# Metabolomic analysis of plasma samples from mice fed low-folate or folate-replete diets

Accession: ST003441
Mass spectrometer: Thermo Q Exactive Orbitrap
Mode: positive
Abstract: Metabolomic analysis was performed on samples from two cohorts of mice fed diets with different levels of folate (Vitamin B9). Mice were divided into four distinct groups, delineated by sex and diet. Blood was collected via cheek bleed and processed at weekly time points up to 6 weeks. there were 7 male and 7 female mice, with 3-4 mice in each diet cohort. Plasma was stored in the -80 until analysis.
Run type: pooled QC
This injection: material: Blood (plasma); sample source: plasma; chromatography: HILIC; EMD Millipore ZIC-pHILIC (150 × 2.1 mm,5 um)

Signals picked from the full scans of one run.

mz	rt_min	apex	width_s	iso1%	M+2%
85.076	0.24	1.1e6	7	-	-
171.113	0.28	2.5e6	16	-	-
85.076	0.38	2.2e6	5	-	-
149.023	0.40	2.1e6	28	-	-
124.087	0.50	4.2e6	30	-	-
85.076	0.89	2.4e6	5	-	-
149.023	0.89	2.1e6	23	-	-
112.087	0.89	1.1e6	35	-	-
149.023	0.97	2.2e6	17	-	-
124.087	0.99	3.6e6	65	-	-
171.113	1.21	2.7e6	71	-	-
85.076	1.31	1.4e6	5	-	-
146.980	1.43	1.9e6	42	-	-
885.366	1.53	4.9e6	9	54	19
902.393	1.53	4.6e6	10	61	25
84.284	1.53	4.5e6	7	-	-
627.534	1.53	3.6e6	8	45	12
904.589	1.53	3.1e6	9	50	23
86.950	1.53	2.6e6	14	-	-
887.563	1.53	1.3e6	8	51	29
869.370	1.53	1.3e6	12	-	-
89.618	1.55	3.8e6	5	-	-
89.729	1.55	1.9e6	5	-	-
665.499	1.55	1.7e6	8	57	-
607.458	1.57	1.6e6	8	79	-
830.569	1.59	3.8e6	15	48	-
636.477	1.59	1.8e6	9	65	-
578.437	1.59	1.8e6	8	47	-
694.519	1.59	1.3e6	7	69	-
854.567	1.59	1.3e6	14	67	-
549.416	1.59	1.2e6	13	60	-
806.568	1.61	9.1e7	16	52	-
832.584	1.61	1.3e7	16	53	-
780.552	1.61	9.4e6	17	49	-
89.618	1.61	4.5e6	11	-	-
804.552	1.61	3.7e6	14	55	-
768.588	1.61	1.4e6	17	43	-
744.553	1.61	1.2e6	20	-	-
730.536	1.61	1.2e6	13	-	-
758.567	1.63	2.1e8	20	47	-
782.567	1.63	1.0e8	20	50	-
784.582	1.63	6.7e7	20	45	-
834.599	1.63	2.9e7	20	51	21
811.602	1.63	2.8e7	21	59	-
84.284	1.63	1.0e7	14	-	-
756.552	1.63	8.5e6	18	51	-
86.951	1.63	5.0e6	16	-	-
84.396	1.63	4.8e6	9	-	-
732.552	1.63	3.4e6	21	43	-
87.175	1.63	2.7e6	17	-	-
87.063	1.63	2.5e6	17	-	-
796.582	1.63	1.6e6	16	61	-
90.177	1.63	1.4e6	20	-	-
92.732	1.63	1.3e6	17	-	-
89.616	1.63	1.3e6	16	-	-
89.842	1.63	1.2e6	17	-	-
772.583	1.65	3.2e6	23	47	29
90.066	1.65	2.5e6	9	-	-
87.287	1.65	1.4e6	18	-	-
794.603	1.65	1.3e6	17	-	-
792.588	1.65	1.2e6	15	61	-
800.614	1.65	1.2e6	18	-	-
84.620	1.65	1.1e6	18	-	-
810.599	1.69	5.6e7	22	-	-
761.585	1.69	2.7e7	24	25	6
84.283	1.69	2.6e6	10	-	-
837.614	1.69	2.4e6	15	45	-
310.310	1.69	1.7e6	14	21	-
820.584	1.69	1.5e6	14	-	-
786.598	1.71	1.0e8	23	47	17
282.279	1.71	4.4e7	14	19	2
393.286	1.71	3.4e7	15	22	-
376.259	1.71	2.5e7	15	22	3
813.617	1.71	6.9e6	25	37	13
87.399	1.71	4.7e6	18	-	-
149.023	1.71	2.5e6	592	-	-
84.508	1.71	2.4e6	16	-	-
256.263	1.71	1.8e6	13	17	-
399.250	1.71	1.5e6	14	-	-
280.263	1.73	2.2e7	16	20	-
703.573	1.73	4.3e6	24	47	12
125.000	1.73	3.3e6	14	-	-
263.237	1.73	3.0e6	16	21	-
734.568	1.73	2.7e6	23	48	15
87.511	1.73	2.3e6	22	-	-
701.557	1.73	2.1e6	15	39	-
346.168	1.73	1.1e6	9	-	-
563.551	1.75	1.1e6	10	36	-
550.387	1.76	2.9e6	22	-	-
585.270	1.76	2.6e6	11	40	-
552.403	1.76	1.8e6	17	-	-
279.232	1.76	1.4e6	20	-	-
254.248	1.76	1.3e6	16	-	-
395.292	1.76	1.3e6	11	-	-
219.195	1.76	1.2e6	10	-	-
239.164	1.78	3.1e6	11	23	-
548.373	1.78	2.9e6	24	-	-
344.243	1.78	1.4e6	9	-	-
296.258	1.80	3.2e6	16	20	-
568.339	1.82	5.3e7	21	32	7
526.293	1.82	2.4e6	20	36	-
543.327	1.82	1.9e6	22	-	-
538.387	1.82	1.6e6	22	38	-
426.357	1.82	1.4e6	17	-	-
252.232	1.82	1.1e6	15	-	-
314.269	1.82	1.1e6	15	-	-
813.680	1.82	1.1e6	23	-	-
524.371	1.84	1.3e8	23	28	5
522.356	1.84	1.1e8	22	28	-
544.340	1.84	9.2e7	21	29	-
546.356	1.84	2.2e7	23	31	-
184.073	1.84	2.0e7	32	-	-
510.355	1.84	3.5e6	24	-	-
278.248	1.84	1.7e6	21	21	-
551.391	1.84	1.2e6	23	-	-
549.375	1.84	1.1e6	22	-	-
191.164	1.86	8.0e7	9	12	1
115.112	1.86	2.1e7	8	7	-
280.136	1.86	4.6e6	16	23	-
502.293	1.86	2.6e6	18	27	-
208.191	1.86	2.6e6	8	15	-
316.284	1.86	1.4e6	17	-	-
253.143	1.86	1.1e6	10	-	-
173.154	1.88	5.0e6	8	14	-
298.274	1.88	2.5e6	18	20	-
156.138	1.88	1.7e6	10	-	-
100.076	1.88	1.3e6	10	-	-
125.000	1.90	3.1e6	15	-	-
228.196	1.90	2.6e6	18	-	-
478.292	1.90	2.5e6	18	29	-
454.293	1.90	1.8e6	20	-	-
294.242	1.90	1.4e6	20	-	-
508.339	1.90	1.3e6	22	29	-
520.340	1.92	2.7e8	22	29	-
613.350	1.92	2.6e6	11	38	38
482.360	1.92	1.2e6	24	32	-
511.359	1.92	1.1e6	18	-	-
496.340	1.94	3.2e8	22	26	5
494.324	1.94	1.2e7	18	30	-
542.323	1.94	6.1e6	22	-	-
482.324	1.94	2.7e6	24	28	-
237.148	1.94	2.1e6	13	17	-
296.131	1.94	1.2e6	11	-	-
125.015	1.96	9.3e6	7	-	-
518.323	1.96	5.4e6	23	27	-
251.185	1.96	1.8e6	7	-	-
269.099	1.96	1.7e6	23	-	-
520.299	1.96	1.6e6	22	31	-
991.671	1.96	1.6e6	13	47	-
520.307	1.96	1.4e6	10	-	-
400.341	1.96	1.3e6	17	-	-
564.358	1.96	1.1e6	12	33	-
496.302	1.97	2.1e6	20	31	-
238.099	1.99	2.0e8	13	15	32
476.306	1.99	5.0e6	9	-	-
468.308	1.99	1.9e6	16	-	-
127.012	2.01	4.0e6	16	-	-
220.089	2.01	2.0e6	14	17	41
370.295	2.01	1.1e6	15	24	-
131.107	2.03	2.9e6	6	-	-
149.117	2.05	1.7e7	7	8	-
432.280	2.05	7.0e6	10	23	-
238.089	2.05	1.1e6	12	-	-
477.310	2.05	1.1e6	13	-	-
125.015	2.07	1.4e7	14	8	-
388.254	2.07	1.2e7	8	18	-
179.062	2.07	6.0e6	14	11	28
371.227	2.07	1.5e6	9	-	-
512.334	2.07	1.3e6	13	-	-
224.084	2.09	6.2e7	13	14	31
226.180	2.09	4.0e7	7	14	-
89.060	2.09	2.8e7	3	7	-
73.065	2.09	2.6e7	6	5	-
207.057	2.09	2.2e7	13	13	33
244.191	2.09	1.3e7	7	13	-
136.105	2.09	1.3e7	3	4	-
198.185	2.09	2.5e6	8	-	-
180.175	2.09	2.0e6	8	14	-
193.143	2.09	1.4e6	8	-	-
255.097	2.09	1.3e6	13	-	-
135.095	2.09	1.3e6	7	-	-
344.227	2.11	1.5e7	8	14	3
135.102	2.13	3.4e8	8	0	1
89.060	2.13	4.7e7	6	1	-
117.091	2.13	2.3e7	7	7	-
136.105	2.13	2.3e7	6	2	-
114.091	2.13	2.0e7	8	6	-
130.086	2.13	1.1e7	9	6	-
152.128	2.13	1.0e7	8	6	-
327.201	2.13	4.8e6	8	16	-
312.218	2.13	4.0e6	6	14	-
172.133	2.13	1.2e6	213	-	-
91.075	2.13	1.2e6	8	-	-
73.065	2.15	2.9e7	8	5	-
254.094	2.15	8.7e6	16	-	-
256.091	2.15	2.6e6	16	-	-
533.325	2.15	1.3e6	8	-	-
283.175	2.17	1.8e7	6	13	-
300.201	2.17	1.4e7	6	13	-
212.164	2.17	5.3e6	6	13	-
346.222	2.17	3.5e6	8	22	-
253.100	2.17	2.1e6	7	-	-
230.175	2.17	1.8e6	6	-	-
135.106	2.17	1.6e6	8	-	-
314.232	2.17	1.2e6	7	-	-
302.196	2.19	2.4e8	5	17	2
239.149	2.19	6.3e7	6	11	1
248.222	2.19	1.6e7	8	14	-
256.175	2.19	7.9e6	6	8	7
192.159	2.19	4.1e6	6	8	-
133.086	2.19	2.9e6	3	-	-
188.074	2.19	2.5e6	5	-	-
222.058	2.19	2.2e6	5	-	-
265.164	2.19	1.7e6	5	-	-
177.112	2.19	1.6e6	10	-	-
184.170	2.19	1.3e6	13	-	-
380.255	2.19	1.2e6	8	-	-
218.102	2.21	1.3e7	12	9	-
117.091	2.21	8.9e6	8	-	-
827.748	2.21	8.6e6	11	114	-
414.131	2.21	8.3e6	6	18	30
198.149	2.21	5.7e6	5	-	-
130.050	2.21	5.6e6	9	6	-
226.144	2.21	2.4e6	5	-	-
172.060	2.21	2.2e6	9	-	-
402.212	2.21	1.9e6	6	-	-
216.159	2.21	1.5e6	5	-	-
310.201	2.21	1.4e6	7	-	-
288.217	2.21	1.3e6	5	-	-
833.424	2.23	3.5e6	8	112	-
195.123	2.28	2.1e7	15	8	-
124.087	2.30	3.7e6	35	-	-
144.982	2.30	3.6e6	13	-	-
240.079	2.34	1.9e7	16	13	34
221.111	2.36	2.1e7	20	13	4
247.166	2.36	2.6e6	22	-	-
114.091	2.38	4.6e6	13	-	-
195.057	2.38	1.5e6	16	12	36
246.206	2.40	8.0e6	23	13	-
184.133	2.40	1.9e6	41	-	-
125.071	2.48	2.7e6	11	-	-
138.091	2.54	1.2e6	13	9	-
144.982	2.58	3.5e6	9	-	-
151.097	2.64	8.4e6	18	6	-
114.091	2.64	1.8e6	25	-	-
168.123	2.66	1.1e6	15	-	-
125.071	2.68	2.7e6	18	-	-
194.081	2.74	4.4e6	31	-	-
253.191	2.74	2.1e6	24	16	-
204.087	2.80	2.5e6	33	-	-
202.180	2.85	1.3e8	19	12	1
118.086	2.91	1.1e6	104	-	-
124.059	2.93	1.5e6	4	-	-
124.112	2.97	2.0e6	7	-	-
125.071	2.97	1.4e6	5	-	-
123.055	3.01	6.4e7	11	7	-
400.115	3.01	1.6e6	35	26	33
154.050	3.05	2.5e6	12	8	-
136.039	3.05	2.0e6	13	8	-
125.071	3.07	2.0e6	6	-	-
190.050	3.09	1.1e6	19	13	-
239.175	3.15	4.0e6	21	15	-
246.170	3.15	3.4e6	24	13	-
430.126	3.15	2.8e6	32	23	33
171.113	3.15	2.7e6	102	-	-
247.108	3.15	2.1e6	18	16	-
153.066	3.17	1.1e7	18	7	1
125.071	3.17	2.6e6	10	-	-
125.096	3.17	1.6e6	14	-	-
124.087	3.21	3.4e6	26	-	-
124.112	3.23	3.5e6	26	-	-
153.091	3.23	1.6e6	27	11	-
142.123	3.25	5.9e6	27	-	-
188.128	3.25	4.2e6	27	-	-
170.118	3.27	1.6e7	27	11	-
146.980	3.27	2.8e6	88	-	-
125.096	3.27	1.6e6	10	10	-
130.086	3.29	1.3e7	14	7	-
148.097	3.29	6.6e6	14	6	-
210.110	3.29	1.8e6	27	-	-
124.087	3.43	3.2e6	26	-	-
125.071	3.45	2.6e6	13	-	-
134.081	3.51	2.2e7	14	6	-
116.071	3.51	7.6e6	14	6	-
106.086	3.51	6.6e6	14	5	-
88.076	3.51	1.5e6	35	5	-
154.061	3.57	1.4e6	19	6	-
232.154	3.69	1.6e7	26	12	1
121.040	3.69	2.3e6	17	4	-
139.050	3.75	1.5e6	18	-	-
156.102	3.77	2.0e6	6	-	-
150.113	3.81	1.2e6	23	9	-
168.066	3.83	1.5e6	14	-	-
150.055	3.83	1.3e6	14	-	-
124.087	3.85	2.4e6	6	-	-
89.060	3.91	1.1e6	48	7	-
124.087	3.93	3.5e6	13	-	-
171.113	3.93	2.5e6	17	-	-
85.076	3.93	2.3e6	5	-	-
139.075	3.93	1.9e6	7	-	-
174.113	3.93	1.9e6	10	-	-
128.107	3.99	2.3e6	13	-	-
125.071	4.03	2.6e6	30	-	-
206.081	4.05	1.1e6	15	11	-
156.102	4.07	7.1e6	18	-	-
134.060	4.07	5.5e6	9	8	-
174.113	4.07	2.6e6	19	-	-
85.076	4.13	3.0e6	5	-	-
139.075	4.13	2.2e6	20	10	-
112.087	4.13	1.4e6	135	-	-
197.129	4.13	1.2e6	25	-	-
156.102	4.15	6.9e6	11	9	-
130.050	4.27	2.9e6	6	-	-
125.071	4.27	2.5e6	15	-	-
124.087	4.29	3.1e6	15	-	-
171.113	4.29	2.4e6	27	-	-
114.055	4.33	3.5e6	18	-	-
139.050	4.35	7.1e6	16	7	1
177.095	4.41	3.1e6	10	-	-
84.044	4.43	1.3e6	10	-	-
177.095	4.51	4.1e6	6	-	-
124.087	4.53	4.5e6	11	-	-
125.071	4.59	2.6e6	18	-	-
159.065	4.59	1.3e6	26	-	-
84.044	4.61	2.0e6	12	-	-
176.092	4.63	6.9e7	26	8	1
130.050	4.63	1.2e7	26	6	-
258.170	4.65	1.1e7	13	13	1
130.086	4.65	5.1e6	25	7	-
218.139	4.67	1.5e7	25	11	-
166.072	4.67	1.7e6	19	-	-
125.071	4.69	2.7e6	4	-	-
114.066	4.71	5.5e7	16	4	-
117.085	4.73	2.9e7	16	4	-
120.081	4.75	4.1e6	5	-	-
124.087	4.75	4.0e6	8	-	-
220.118	4.79	7.0e6	32	-	-
226.082	4.83	2.7e6	17	12	-
162.076	4.85	2.7e6	18	7	-
88.076	4.87	1.3e6	39	-	-
158.118	4.93	8.0e6	19	9	-
121.084	4.93	4.5e6	10	-	-
103.054	4.94	1.2e6	7	-	-
124.087	4.96	4.8e6	48	-	-
118.065	4.98	1.5e6	9	15	-
413.137	5.00	1.7e6	24	-	-
131.049	5.02	1.5e6	18	8	-
166.086	5.04	9.0e7	19	10	-
120.081	5.04	8.5e7	19	8	-
128.101	5.04	3.0e6	19	-	-
125.071	5.04	2.6e6	32	-	-
229.155	5.04	1.8e6	25	16	-
103.054	5.04	1.5e6	7	-	-
149.060	5.04	1.5e6	18	-	-
212.095	5.06	7.6e7	192	8	4
176.113	5.06	4.7e7	19	-	-
129.105	5.06	4.5e7	19	0	-
175.110	5.06	3.4e6	19	-	-
171.113	5.06	2.8e6	60	-	-
828.751	5.06	2.6e6	43	-	-
118.065	5.06	1.7e6	12	14	7
834.092	5.06	1.6e6	40	-	-
833.424	5.06	1.5e6	45	56	-
828.417	5.08	4.4e6	43	12	-
111.081	5.08	1.6e6	17	-	-
142.086	5.16	2.1e6	12	-	-
120.102	5.18	4.2e6	11	5	-
125.060	5.18	1.3e6	25	-	-
142.086	5.24	2.1e6	5	10	-
95.060	5.28	1.1e6	20	-	-
828.082	5.36	5.6e6	48	22	-
835.409	5.40	1.1e6	31	-	-
112.051	5.42	6.6e6	14	5	-
125.071	5.46	2.6e6	29	-	-
139.119	5.48	1.9e6	6	-	-
145.105	5.52	1.2e6	6	-	-
86.096	5.56	1.0e7	10	-	-
144.102	5.62	2.0e7	18	8	-
139.119	5.62	9.2e6	7	-	-
262.165	5.64	1.2e6	22	12	-
209.092	5.68	1.4e6	17	12	-
89.060	5.71	1.1e6	315	6	-
132.102	5.73	7.0e7	19	7	1
86.096	5.73	3.2e7	7	0	-
139.119	5.73	1.4e7	13	1	-
92.110	5.73	5.8e6	13	-	-
87.100	5.73	1.8e6	17	-	-
76.076	5.77	1.1e7	5	-	-
871.446	5.79	1.2e6	12	118	-
120.081	5.81	1.1e6	16	-	-
125.071	5.83	2.3e6	20	-	-
76.076	5.87	1.9e7	5	-	-
151.144	5.89	1.5e6	15	8	-
76.076	5.91	2.2e7	15	3	-
137.046	5.93	1.8e6	3	-	-
124.087	5.95	3.6e6	23	-	-
204.123	5.98	2.4e8	17	10	1
125.071	5.98	2.3e6	9	-	-
144.982	6.00	6.6e6	29	-	-
202.119	6.00	2.4e6	20	10	66
